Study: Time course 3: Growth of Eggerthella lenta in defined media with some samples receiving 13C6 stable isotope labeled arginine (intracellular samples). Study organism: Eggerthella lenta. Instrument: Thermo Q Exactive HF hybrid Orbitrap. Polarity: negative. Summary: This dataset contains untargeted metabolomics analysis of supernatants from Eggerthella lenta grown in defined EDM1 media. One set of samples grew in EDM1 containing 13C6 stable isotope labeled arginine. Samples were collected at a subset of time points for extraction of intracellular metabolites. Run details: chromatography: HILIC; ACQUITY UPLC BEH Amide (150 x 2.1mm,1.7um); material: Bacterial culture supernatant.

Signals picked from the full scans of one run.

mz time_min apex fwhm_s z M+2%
175.000 10.70 2.4e4 12 - -
394.840 10.70 9.7e3 32 - -
190.976 10.70 7.4e3 46 - -
115.944 10.71 2.0e4 12 - -
212.022 10.71 1.0e4 4 - -
212.063 10.72 9.1e3 47 - -
276.880 10.73 9.0e3 59 - -
100.905 10.73 8.2e3 28 - -
202.929 10.76 7.0e4 76 - -
91.006 10.76 5.7e4 3 - -
115.924 10.76 2.3e4 12 - -
117.022 10.76 2.1e4 16 - -
146.969 10.76 1.9e4 11 - -
112.988 10.76 1.4e4 2 - -
116.037 10.76 1.4e4 24 - -
116.931 10.76 1.3e4 14 - -
135.902 10.76 1.1e4 22 - -
174.947 10.76 1.0e4 5 - -
174.965 10.76 1.0e4 7 - -
128.038 10.76 1.0e4 11 - -
100.935 10.76 8.2e3 11 - -
146.961 10.81 2.9e4 20 - -
174.947 10.81 1.0e4 15 - -
200.093 10.81 8.9e3 12 - -
125.899 10.81 8.5e3 28 - -
292.870 10.81 7.9e3 62 - -
190.880 10.81 7.8e3 49 - -
213.073 10.81 7.5e3 13 - -
230.874 10.83 6.9e3 11 - -
91.019 10.84 4.3e4 13 - -
158.939 10.85 1.6e4 49 - -
148.910 10.87 9.5e3 75 - -
405.864 10.87 9.2e3 44 - -
191.929 10.88 1.3e4 12 - -
263.856 10.88 8.7e3 15 - -
174.916 10.89 1.2e4 7 - -
113.009 10.89 1.0e4 8 - -
132.030 10.89 7.9e3 29 - -
257.914 10.94 2.0e4 24 - -
326.853 10.94 7.0e3 4 - -
